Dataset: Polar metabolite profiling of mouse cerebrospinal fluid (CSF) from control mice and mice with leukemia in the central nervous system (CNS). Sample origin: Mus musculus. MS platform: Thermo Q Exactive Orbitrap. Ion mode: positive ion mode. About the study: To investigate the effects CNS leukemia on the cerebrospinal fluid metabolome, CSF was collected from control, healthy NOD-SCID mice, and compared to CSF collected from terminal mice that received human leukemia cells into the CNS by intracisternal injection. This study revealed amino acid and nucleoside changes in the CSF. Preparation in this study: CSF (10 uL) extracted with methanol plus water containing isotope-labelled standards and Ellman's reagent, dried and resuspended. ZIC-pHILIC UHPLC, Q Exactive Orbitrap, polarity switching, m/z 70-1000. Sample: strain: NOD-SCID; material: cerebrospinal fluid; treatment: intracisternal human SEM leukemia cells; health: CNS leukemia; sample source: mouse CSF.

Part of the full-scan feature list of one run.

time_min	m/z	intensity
11.76	165.087	1.5e7
11.76	231.097	6.2e6
11.76	147.076	5.1e6
11.76	132.077	5.0e6
11.76	249.108	3.1e6
11.79	364.098	4.9e6
11.81	310.112	5.6e6
11.81	247.044	2.7e6
11.87	123.040	5.5e6
11.87	278.086	5.3e6
11.89	164.067	4.3e6
11.89	195.025	4.0e6
11.95	74.096	3.2e7
11.95	189.159	1.6e7
12.11	74.096	3.2e7
12.11	101.071	1.5e7
12.11	100.087	2.5e6
12.21	101.071	1.5e7
12.24	74.096	3.3e7
12.40	74.096	3.2e7
12.46	364.086	2.8e6
12.46	250.055	2.6e6
12.48	203.102	2.7e6
12.83	74.096	2.8e7
13.05	74.096	3.3e7
13.05	250.037	6.9e6
13.05	115.123	4.5e6
13.13	118.086	5.8e6
13.21	147.113	1.4e7
13.21	130.086	7.7e6
13.21	246.181	7.0e6
13.24	137.103	2.5e6
13.27	155.127	5.3e6
13.32	139.123	4.3e6
13.35	74.096	3.1e7
13.64	118.086	5.0e6
13.67	175.119	4.6e7
13.75	185.127	4.2e7
13.78	74.096	3.1e7
13.78	115.123	4.3e6
14.00	74.096	2.6e7
14.13	118.086	5.3e6
14.13	111.092	3.6e6
14.18	115.123	4.4e6
14.32	74.096	3.1e7
14.32	118.086	5.5e6
14.81	74.096	3.3e7
14.81	113.107	1.0e7
14.81	118.086	5.6e6
14.81	115.123	5.0e6
14.84	111.092	3.6e6
14.89	74.096	2.6e7
15.13	118.086	5.5e6
15.24	74.096	3.1e7
15.43	118.086	5.3e6
15.59	74.096	2.5e7
15.76	74.096	2.8e7
15.95	176.103	2.9e6
16.14	74.096	3.1e7
16.14	113.107	8.6e6
16.14	118.086	5.6e6
16.14	88.076	3.3e6
16.27	74.096	2.9e7
16.79	74.096	2.8e7
16.79	105.066	2.4e6
16.87	118.086	5.5e6
16.87	115.123	3.9e6
16.87	135.076	3.4e6
16.89	165.087	2.8e7
16.89	128.953	1.4e7
17.00	128.953	4.0e8
17.03	234.076	3.2e6
17.13	275.913	4.0e6
17.21	340.881	1.0e8
17.21	380.873	6.4e7
17.21	446.845	4.9e7
17.21	208.938	1.6e7
17.21	358.891	6.3e6
17.21	354.894	5.2e6
17.21	212.935	4.2e6
17.21	844.773	4.1e6
17.24	128.953	6.0e8
17.24	234.917	1.9e8
17.24	274.909	1.7e8
17.24	318.899	3.9e7
17.24	402.881	3.1e7
17.24	424.863	3.0e7
17.24	552.809	2.6e7
17.24	486.863	1.7e7
17.24	570.845	1.6e7
17.24	508.845	1.6e7
17.24	296.917	1.5e7
17.24	592.827	1.4e7
17.24	464.881	1.3e7
17.24	654.827	1.2e7
17.24	252.928	1.1e7
17.24	548.864	1.0e7
17.24	632.845	1.0e7
17.24	698.791	9.7e6
17.24	380.899	9.2e6
